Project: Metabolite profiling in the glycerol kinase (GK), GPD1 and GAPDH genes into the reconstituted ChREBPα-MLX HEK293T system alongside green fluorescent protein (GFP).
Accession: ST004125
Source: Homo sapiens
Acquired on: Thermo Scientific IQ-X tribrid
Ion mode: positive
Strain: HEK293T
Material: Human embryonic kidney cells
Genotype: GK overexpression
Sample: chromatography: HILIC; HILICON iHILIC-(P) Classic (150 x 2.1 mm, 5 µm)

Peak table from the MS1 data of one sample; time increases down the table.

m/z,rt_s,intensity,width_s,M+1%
87.044,323,1.1e5,8,-
204.010,323,9.5e4,11,-
242.158,323,8.9e4,31,-
310.177,323,8.4e4,15,-
341.183,323,8.3e4,21,-
217.155,323,8.0e4,9,-
187.127,323,7.4e4,90,-
105.052,323,7.1e4,9,-
208.064,323,6.6e4,11,-
200.165,323,6.6e4,18,-
292.133,323,6.0e4,14,-
309.145,323,5.5e4,6,-
514.313,323,5.5e4,12,-
320.182,323,5.3e4,9,-
150.544,323,4.7e4,9,-
293.117,323,4.7e4,27,-
370.234,323,4.6e4,17,-
340.134,323,4.2e4,11,-
105.050,323,3.9e4,9,-
288.102,323,3.7e4,6,-
194.085,325,4.7e5,21,8
151.058,325,4.7e5,8,-
192.102,325,4.3e5,8,13
261.145,325,2.3e5,23,-
186.076,325,2.2e5,29,-
102.037,325,2.0e5,11,-
201.124,325,1.5e5,15,-
174.113,325,1.4e5,8,-
189.124,325,1.1e5,20,-
167.082,325,1.0e5,15,-
371.193,325,9.7e4,11,-
247.167,325,9.2e4,45,-
237.124,325,7.7e4,18,-
371.149,325,7.7e4,9,-
207.124,325,6.7e4,38,-
195.123,325,6.1e4,20,-
196.097,325,6.1e4,9,-
226.181,325,5.8e4,24,-
334.082,325,4.3e4,12,-
275.161,325,4.1e4,9,-
232.155,326,2.7e5,8,-
298.097,326,1.9e5,23,-
169.097,326,1.6e5,9,-
393.189,326,1.2e5,8,-
151.055,326,1.1e5,14,-
324.130,326,1.0e5,9,-
133.038,326,8.7e4,6,-
202.180,326,6.8e4,40,-
245.150,326,6.4e4,29,-
219.142,326,6.1e4,21,-
115.070,326,5.6e4,49,-
294.155,326,5.5e4,26,-
165.114,326,4.9e4,15,-
226.119,326,4.8e4,18,-
118.081,326,4.8e4,9,-
229.097,326,4.7e4,20,-
120.048,326,4.5e4,9,-
394.129,326,4.5e4,8,-
288.067,326,4.1e4,15,-
142.086,326,4.0e4,38,-
120.012,326,3.8e4,9,-
306.077,328,4.3e5,12,-
211.069,328,3.2e5,8,-
171.077,328,3.0e5,11,-
84.045,328,2.0e5,12,-
253.130,328,1.3e5,15,-
260.053,328,1.0e5,14,-
338.139,328,1.0e5,8,-
228.087,328,8.6e4,18,-
134.031,328,8.4e4,9,-
401.252,328,7.7e4,8,-
194.154,328,7.1e4,21,-
228.111,328,6.6e4,24,-
74.060,328,6.2e4,42,-
188.176,328,5.7e4,21,-
253.119,328,5.3e4,21,-
250.082,328,4.9e4,23,-
227.103,328,4.6e4,21,-
221.122,328,4.5e4,22,-
173.129,328,4.1e4,11,-
384.055,328,3.8e4,15,-
105.037,328,3.7e4,11,-
230.140,328,3.6e4,20,-
227.043,329,4.0e5,8,-
129.066,329,1.9e5,20,-
74.097,329,1.6e5,40,-
306.149,329,1.2e5,11,-
86.060,329,1.2e5,42,-
95.060,329,1.1e5,26,-
212.165,329,8.3e4,23,-
252.123,329,6.3e4,12,-
182.081,329,6.2e4,14,-
386.230,329,5.1e4,8,-
190.085,329,5.0e4,6,-
133.080,329,4.9e4,38,-
160.043,329,4.6e4,14,-
284.161,329,4.5e4,21,-
166.098,329,4.5e4,34,-
400.245,329,4.3e4,21,-
112.087,329,4.0e4,18,-
234.078,331,1.1e5,21,-
208.170,331,1.1e5,37,-
158.154,331,6.5e4,37,-
191.103,331,6.3e4,15,-
120.102,331,5.3e4,23,-
184.043,331,4.8e4,6,-
224.113,331,4.4e4,6,-
244.080,331,4.0e4,12,-
378.134,331,3.8e4,8,-
250.051,332,5.4e5,18,8
102.128,332,2.5e5,37,-
304.133,332,1.5e5,42,-
266.056,332,1.5e5,12,-
203.103,332,1.1e5,35,-
231.098,332,1.0e5,9,-
188.128,332,9.9e4,11,-
255.109,332,8.3e4,9,-
332.183,332,6.3e4,15,-
136.043,332,6.2e4,21,-
262.111,332,5.1e4,9,-
266.075,332,5.1e4,8,-
221.113,332,5.0e4,12,-
315.167,332,4.9e4,17,-
226.144,332,4.0e4,17,-
291.117,332,3.6e4,6,-
312.112,334,3.8e5,11,12
205.093,334,2.7e5,15,-
282.049,334,2.1e5,8,-
119.016,334,2.0e5,18,-
99.055,334,1.5e5,38,-
487.179,334,1.1e5,8,-
310.202,334,5.4e4,20,-
336.177,334,4.6e4,12,-
273.091,334,3.7e4,14,-
220.118,335,4.8e5,40,-
174.124,335,3.1e5,9,-
227.064,335,1.9e5,9,-
118.065,335,6.2e4,11,-
160.076,335,4.8e4,11,-
172.097,335,4.6e4,43,-
249.061,335,4.3e4,12,-
191.082,335,4.1e4,9,-
455.181,335,3.8e4,8,-
221.092,337,6.6e5,12,-
243.038,337,5.8e5,9,7
267.109,337,3.8e5,9,11
146.060,337,2.5e5,11,7
175.087,337,2.5e5,11,13
158.084,337,2.4e5,11,-
127.123,337,2.4e5,11,-
168.066,337,2.1e5,35,-
132.081,337,1.8e5,11,-
157.076,337,1.8e5,11,-
206.095,337,1.7e5,9,-
219.077,337,1.5e5,11,-
163.072,337,1.5e5,9,-
76.039,337,1.3e5,9,-
409.188,337,1.3e5,8,-
84.081,337,1.2e5,11,-
227.079,337,1.2e5,11,23
409.173,337,1.1e5,8,-
413.142,337,1.1e5,11,-
265.035,337,1.1e5,11,-
88.076,337,9.3e4,46,-
240.123,337,9.1e4,9,-
281.009,337,8.6e4,11,-
144.081,337,6.6e4,11,-
237.087,337,6.5e4,12,-
201.087,337,6.4e4,12,-
158.060,337,6.0e4,12,-
458.154,337,5.9e4,9,-
201.066,337,5.6e4,8,-
345.178,337,5.4e4,12,-
283.033,337,5.0e4,9,-
232.064,337,4.4e4,31,-
449.225,337,4.0e4,12,-
218.093,337,3.8e4,11,-
203.082,337,3.8e4,9,-
187.072,338,3.3e5,11,-
245.077,338,2.3e5,9,-
239.139,338,1.7e5,32,15
275.172,338,1.2e5,9,-
209.056,338,6.5e4,11,-
230.093,338,4.2e4,6,-
149.024,338,4.1e4,34,-
145.061,338,3.9e4,9,-
331.097,338,3.8e4,12,-
285.120,340,2.1e5,9,-
169.097,340,1.2e5,11,-
295.130,340,1.2e5,9,20
162.022,340,9.4e4,25,-
104.072,340,8.0e4,8,-
273.049,340,5.7e4,6,-
104.074,340,5.3e4,8,-
223.108,341,4.2e5,9,10
246.109,341,1.3e5,9,-
148.061,341,8.9e4,14,-
126.055,341,7.0e4,37,-
103.050,341,4.3e4,8,-
252.090,341,3.7e4,8,-
262.129,343,6.1e5,12,13
152.057,343,6.2e4,8,-
134.081,343,5.5e4,20,-
88.039,343,3.9e4,25,-
227.114,343,3.7e4,14,-
188.056,344,6.3e5,9,8
160.061,344,7.1e4,9,-
139.050,346,1.8e5,17,-
123.079,346,5.0e4,58,-
232.044,346,3.7e4,17,-
717.062,348,5.7e5,35,6
709.074,348,5.4e5,22,7
111.055,348,4.3e5,9,-
179.041,348,2.8e5,26,-
177.044,348,2.7e5,29,-
499.058,348,2.0e5,9,-
88.112,348,1.8e5,38,-
90.091,348,1.6e5,38,-
285.048,348,1.6e5,14,-
497.061,348,1.6e5,9,-
196.097,348,1.5e5,9,-
501.055,348,1.3e5,9,-
283.051,348,1.0e5,17,-
181.038,348,1.0e5,25,-
287.045,348,1.0e5,19,-
605.064,348,9.9e4,9,-
660.064,348,9.8e4,20,-
552.061,348,9.4e4,16,-
554.058,348,9.2e4,19,33
448.052,348,8.6e4,22,-
607.061,348,7.4e4,8,-
609.059,348,6.9e4,6,-
495.064,348,5.8e4,9,-
551.063,348,5.7e4,9,-
732.000,348,5.3e4,25,-
603.067,348,5.3e4,15,-
241.082,348,5.0e4,8,-
298.022,348,5.0e4,8,-
874.075,348,4.9e4,9,80
82.053,348,4.9e4,31,-
240.098,348,4.8e4,8,-
152.983,348,4.2e4,32,-
450.049,348,4.0e4,12,-
266.139,348,3.8e4,6,-
274.077,349,4.6e5,9,5
192.033,349,4.5e5,9,6
338.051,349,1.8e5,26,-
340.048,349,1.6e5,22,-
217.082,349,1.4e5,12,-
367.151,349,1.3e5,11,-
444.058,349,1.3e5,20,-
707.077,349,1.2e5,29,-
273.080,349,1.2e5,9,-
313.131,349,1.1e5,8,-
336.054,349,1.0e5,22,-
129.102,349,9.7e4,9,-
182.191,349,9.1e4,43,-
218.049,349,7.0e4,12,-
257.050,349,6.9e4,9,-
721.056,349,6.8e4,25,-
342.045,349,6.6e4,26,-
716.063,349,6.5e4,20,-
210.076,349,6.3e4,8,-
391.055,349,6.3e4,29,-
393.051,349,6.1e4,17,-
550.065,349,5.9e4,17,-
123.964,349,5.7e4,26,-
553.060,349,5.7e4,14,-
327.167,349,5.7e4,28,-
352.054,349,5.5e4,9,-
735.994,349,5.0e4,26,-
733.997,349,4.9e4,31,-
338.342,349,4.3e4,20,-
200.184,349,3.7e4,48,-
295.006,349,3.6e4,9,-
330.157,349,3.6e4,6,-
395.048,349,3.6e4,20,-
261.091,351,2.0e5,9,-
74.024,351,1.9e5,9,-
194.059,351,8.2e4,9,-
81.034,351,6.4e4,6,-
188.129,351,5.9e4,9,-
132.066,351,5.1e4,46,-
130.032,351,4.6e4,8,-
195.048,351,4.4e4,9,-
125.000,351,4.3e4,17,-
178.034,351,3.8e4,9,-
175.058,352,5.9e5,6,-
158.027,352,5.7e5,11,6
204.135,352,4.9e5,11,9
155.011,352,4.8e5,9,-
112.896,352,1.4e5,19,-
100.022,352,1.1e5,9,-
164.057,352,8.6e4,14,-
170.103,352,7.2e4,6,-
270.134,352,6.9e4,9,-
114.893,352,5.6e4,17,-
98.984,352,4.3e4,14,-
164.038,352,4.2e4,11,-
172.037,352,4.1e4,11,-
105.090,352,3.8e4,19,-
232.004,354,2.1e5,6,-
191.032,354,2.0e5,6,-
216.030,354,1.2e5,8,-
209.069,354,1.1e5,11,-
234.078,354,1.0e5,12,-
180.087,354,9.8e4,19,-
212.086,354,5.3e4,28,-
167.070,354,4.9e4,11,-
96.922,354,4.2e4,35,-
235.093,355,2.0e5,8,-
199.072,355,1.7e5,9,-
205.119,355,1.3e5,15,-
257.125,355,1.2e5,8,-
106.050,355,1.2e5,9,-
294.119,355,9.1e4,6,-
119.083,355,9.1e4,9,-
172.133,355,8.9e4,9,-
273.049,355,8.0e4,6,-
212.083,355,5.7e4,29,-
230.114,355,4.6e4,40,-
357.177,355,4.5e4,9,-
226.108,355,3.6e4,37,-
218.114,357,6.4e5,8,8
144.102,357,6.2e5,9,-
276.119,357,3.4e5,8,-
118.081,357,3.4e5,8,-
277.086,357,2.0e5,8,-
184.074,357,1.7e5,48,-
147.077,357,1.5e5,12,-
272.090,357,1.4e5,6,-
101.071,357,1.2e5,6,-
301.151,357,1.0e5,8,-
112.087,357,9.6e4,8,-
340.162,357,7.8e4,6,-
156.077,357,6.8e4,11,-
352.172,357,6.5e4,6,-
352.093,357,5.9e4,11,-
87.055,357,4.7e4,15,-
97.076,357,4.6e4,5,-
96.081,357,4.4e4,8,-
332.074,357,4.1e4,6,-
151.097,357,4.1e4,34,-
356.219,357,4.0e4,6,-
158.118,358,5.0e5,24,7
420.199,358,4.2e5,29,18
175.072,358,3.8e5,6,-
158.045,358,2.7e5,6,-
190.108,358,2.5e5,9,-
118.079,358,1.2e5,6,-
84.081,358,1.1e5,9,-
196.064,358,1.0e5,6,-
173.092,358,8.2e4,41,-
279.101,358,8.2e4,6,-
394.183,360,5.3e5,8,20
163.054,360,5.1e5,8,-
218.139,360,4.1e5,6,-
232.155,360,1.8e5,6,-
446.055,360,1.4e5,22,-
177.087,360,1.4e5,6,-
160.133,360,1.1e5,8,-
222.109,360,1.0e5,6,-
406.183,360,1.0e5,9,-
80.049,360,9.8e4,9,-
133.061,360,7.7e4,8,-
162.113,360,7.0e4,6,-
73.078,360,7.0e4,8,-
374.214,360,6.5e4,6,-
146.081,360,5.5e4,31,-
315.167,360,5.4e4,6,-
230.922,360,5.3e4,8,-
380.113,360,5.2e4,5,-
191.103,360,5.2e4,6,-
117.749,360,5.0e4,6,-
174.113,360,5.0e4,9,-
288.067,360,4.6e4,8,-
138.066,360,4.0e4,38,-
143.082,361,8.9e4,8,-
116.085,365,5.3e5,6,-
182.048,365,4.4e5,12,-
121.966,365,4.0e5,5,-
289.238,365,4.0e5,15,-
144.066,365,3.7e5,5,-
154.027,366,2.4e5,16,-
238.075,366,1.6e5,15,-
90.055,367,3.9e5,48,-
601.335,367,1.7e5,21,-
432.139,367,1.5e5,18,-
146.980,369,6.5e5,42,-
116.401,369,5.3e5,10,-
483.230,369,4.9e5,9,-
266.055,369,4.7e5,9,-
284.099,370,3.9e5,7,-
136.062,370,3.8e5,97,-
170.118,370,3.4e5,9,-
229.155,370,3.0e5,12,-
503.052,373,1.3e5,17,-
213.099,375,4.8e5,12,-
218.114,375,3.8e5,7,-
206.102,375,3.5e5,6,-
